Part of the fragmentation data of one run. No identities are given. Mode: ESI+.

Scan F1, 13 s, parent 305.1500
large (>30%):
122.924
medium (10-30%):
169.986, 191.078, 237.071
small (<10%):
70.066, 84.081, 90.977, 96.125, 106.952, 129.103, 197.953, 236.905, 265.025

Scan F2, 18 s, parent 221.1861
large (>30%):
197.952, 215.962
medium (10-30%):
195.936
small (<10%):
86.097, 149.012, 162.956, 198.953, 213.946

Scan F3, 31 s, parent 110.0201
large (>30%):
87.004
medium (10-30%):
69.934, 77.999
small (<10%):
72.937, 81.034, 88.004, 90.948, 96.009, 97.009

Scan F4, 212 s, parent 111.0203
large (>30%):
69.934, 70.942, 70.958, 87.004, 88.004, 97.010
medium (10-30%):
88.953, 88.968, 89.002
small (<10%):
55.055, 55.935, 56.965, 72.937, 83.049, 90.948, 93.070, 98.007, 105.004

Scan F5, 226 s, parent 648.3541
large (>30%):
185.098, 324.211
medium (10-30%):
199.114
small (<10%):
102.927, 113.128, 143.031, 175.196, 186.105, 197.901, 370.216, 470.268, 473.261, 500.679, 508.055

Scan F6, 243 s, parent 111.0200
large (>30%):
70.958, 88.004, 97.010
medium (10-30%):
69.934, 70.942, 87.004, 88.968, 89.002
small (<10%):
55.055, 55.935, 79.054, 88.952, 98.007

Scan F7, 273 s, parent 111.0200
large (>30%):
70.958, 87.004, 88.004, 97.010
medium (10-30%):
69.934, 70.942, 88.969, 89.002, 98.007
small (<10%):
55.055, 55.935, 77.999, 78.999, 88.952, 96.009

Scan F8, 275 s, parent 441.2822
large (>30%):
441.284
medium (10-30%):
169.047, 323.146
small (<10%):
96.018, 97.026, 113.021, 156.040, 188.030, 211.094, 221.115, 239.126, 255.120, 267.120, 269.137, 295.153, 324.154, 353.157, 367.175

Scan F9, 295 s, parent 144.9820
large (>30%):
121.966, 122.019
medium (10-30%):
62.929
small (<10%):
78.997, 84.960, 97.008, 103.955, 104.009, 117.070, 120.965, 122.964, 144.982

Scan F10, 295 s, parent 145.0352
large (>30%):
121.966, 122.019
medium (10-30%):
62.929
small (<10%):
78.997, 84.960, 97.008, 103.955, 104.008, 117.069, 120.965, 122.963, 145.035

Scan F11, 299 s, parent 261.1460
large (>30%):
261.146
medium (10-30%):
237.909
small (<10%):
133.102, 197.133

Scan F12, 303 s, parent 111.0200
large (>30%):
87.004, 88.004, 97.010
medium (10-30%):
69.934, 70.942, 70.958, 77.999, 88.952, 88.968, 89.002, 98.007
small (<10%):
55.055, 55.935, 72.937, 78.999, 90.948, 96.009, 106.015

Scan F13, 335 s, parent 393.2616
large (>30%):
393.262
medium (10-30%):
351.186, 352.188
small (<10%):
72.951, 89.915, 177.050, 247.131, 318.782, 356.750

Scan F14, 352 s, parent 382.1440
large (>30%):
55.935, 72.938, 90.948
medium (10-30%):
58.086, 71.930, 84.092, 100.126, 139.006, 209.115, 215.036, 245.048, 293.140

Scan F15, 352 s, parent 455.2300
large (>30%):
317.178, 335.189
medium (10-30%):
353.200
small (<10%):
51.041, 202.179, 204.975, 292.855, 308.104, 315.759, 336.192, 391.217

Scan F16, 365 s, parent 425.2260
large (>30%):
97.026, 156.039, 157.017, 169.047, 188.029, 189.006, 229.076, 233.033, 245.033, 269.137, 337.166, 351.150
medium (10-30%):
96.019, 113.021, 185.012, 199.027, 203.022, 204.004

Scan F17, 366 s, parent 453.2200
large (>30%):
333.173, 351.184
medium (10-30%):
229.075, 313.273, 369.195, 407.211
small (<10%):
50.047, 52.987, 77.906, 87.096, 106.107, 155.123, 346.973, 352.187

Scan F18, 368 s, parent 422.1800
large (>30%):
349.146, 367.155
medium (10-30%):
348.138
small (<10%):
55.935, 67.055, 72.937, 90.948, 124.931, 156.955, 172.051, 245.048, 259.063, 330.140, 350.148

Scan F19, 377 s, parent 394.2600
large (>30%):
394.264
small (<10%):
58.026, 81.070, 93.070, 94.131, 141.948, 315.710

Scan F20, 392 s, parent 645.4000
large (>30%):
333.174, 351.185, 369.193
medium (10-30%):
184.073, 255.090, 269.105, 351.147
small (<10%):
54.007, 149.002, 175.228, 285.101, 287.115, 536.117

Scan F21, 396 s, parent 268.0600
large (>30%):
245.047
medium (10-30%):
227.037
small (<10%):
51.937, 67.054, 72.937, 109.094, 109.101, 183.117, 220.906, 243.031, 245.072, 246.049, 258.248

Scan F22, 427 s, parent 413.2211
large (>30%):
293.179, 311.189
medium (10-30%):
329.199, 367.215
small (<10%):
294.183, 312.192

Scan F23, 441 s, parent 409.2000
large (>30%):
335.167
medium (10-30%):
333.151, 336.170
small (<10%):
72.937, 90.948, 146.974, 237.058, 255.068, 281.098, 283.115, 331.135, 334.162, 351.162, 353.178, 409.203

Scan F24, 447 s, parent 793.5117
large (>30%):
319.195, 337.206, 393.232
medium (10-30%):
184.073
small (<10%):
52.936, 320.197, 338.212, 459.468

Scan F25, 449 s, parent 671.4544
large (>30%):
317.178, 337.204
medium (10-30%):
319.194, 335.189
small (<10%):
50.900, 123.001, 318.181, 385.387, 393.233

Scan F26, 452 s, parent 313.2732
large (>30%):
57.070, 71.086, 81.070, 83.086, 85.101, 95.085, 109.101
medium (10-30%):
57.034, 67.054, 69.070, 85.065, 97.101, 131.085, 201.163, 295.243
small (<10%):
61.925, 96.868, 231.741

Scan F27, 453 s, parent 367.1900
large (>30%):
116.972, 173.011, 174.990, 189.005, 303.146, 321.157
medium (10-30%):
116.984, 131.000, 145.016, 157.016, 158.995, 177.006, 181.052, 185.011, 187.026, 203.021, 285.136, 339.168

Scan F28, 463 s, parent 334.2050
large (>30%):
293.178, 311.188
small (<10%):
52.922, 56.966, 74.080, 87.005, 95.858, 122.139, 189.167, 312.193, 329.203

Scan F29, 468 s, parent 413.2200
large (>30%):
131.000, 231.016, 245.032, 259.047, 413.220
medium (10-30%):
145.016, 157.016, 166.985, 167.036, 174.990, 181.052, 189.006, 195.068, 203.021, 205.001, 223.099, 241.037, 273.063

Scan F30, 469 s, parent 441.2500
large (>30%):
321.210, 339.221
medium (10-30%):
395.247
small (<10%):
52.969, 71.892, 340.223, 352.117, 410.719

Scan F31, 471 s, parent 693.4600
large (>30%):
189.006, 337.167
medium (10-30%):
225.042, 239.056
small (<10%):
138.983, 167.036, 174.991, 185.012, 203.022, 259.049, 335.150, 413.218, 679.589

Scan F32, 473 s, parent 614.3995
large (>30%):
334.158
medium (10-30%):
55.935, 72.937, 332.143
small (<10%):
71.930, 90.948, 151.977, 152.025, 158.162, 190.208, 196.188, 256.077, 275.072, 277.089, 278.096, 291.102, 295.099, 330.127

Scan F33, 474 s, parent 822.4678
large (>30%):
184.073, 327.227
medium (10-30%):
88.998
small (<10%):
62.982, 85.092, 89.039, 101.131, 107.058, 176.171, 328.231, 430.175

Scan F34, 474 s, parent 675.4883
large (>30%):
319.194, 321.210, 337.205, 339.220
small (<10%):
69.048, 184.073, 199.771, 202.023, 395.247

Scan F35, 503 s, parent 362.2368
large (>30%):
321.210, 339.221
medium (10-30%):
340.222
small (<10%):
52.043, 60.902, 149.806

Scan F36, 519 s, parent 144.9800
large (>30%):
121.966
medium (10-30%):
62.929, 103.956
small (<10%):
120.965, 144.982

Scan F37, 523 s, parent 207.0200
large (>30%):
115.964
medium (10-30%):
133.975, 184.001
small (<10%):
113.964, 116.972, 156.991, 165.991

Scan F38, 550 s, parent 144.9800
large (>30%):
121.966
medium (10-30%):
62.930, 103.956
small (<10%):
120.965, 144.982

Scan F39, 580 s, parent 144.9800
large (>30%):
121.966
medium (10-30%):
62.929, 103.956
small (<10%):
120.965, 144.982

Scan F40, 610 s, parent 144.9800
large (>30%):
121.966
medium (10-30%):
62.929, 103.956
small (<10%):
144.982

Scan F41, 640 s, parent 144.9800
large (>30%):
121.966
medium (10-30%):
62.929, 103.956
small (<10%):
144.982

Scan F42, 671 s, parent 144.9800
large (>30%):
121.966
medium (10-30%):
62.929, 103.956
small (<10%):
144.982

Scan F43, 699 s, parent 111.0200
large (>30%):
58.416, 70.066, 93.278, 99.720

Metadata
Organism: Mus musculus
Acquired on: Q Exactive
Study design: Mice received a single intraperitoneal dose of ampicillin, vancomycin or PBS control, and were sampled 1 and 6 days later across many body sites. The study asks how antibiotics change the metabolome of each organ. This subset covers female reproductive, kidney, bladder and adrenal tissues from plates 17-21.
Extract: methanol-water (1:1)
Material: uterus
Sex: female
Method: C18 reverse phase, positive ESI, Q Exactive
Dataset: ABX 3D Mouse Plates 17-21
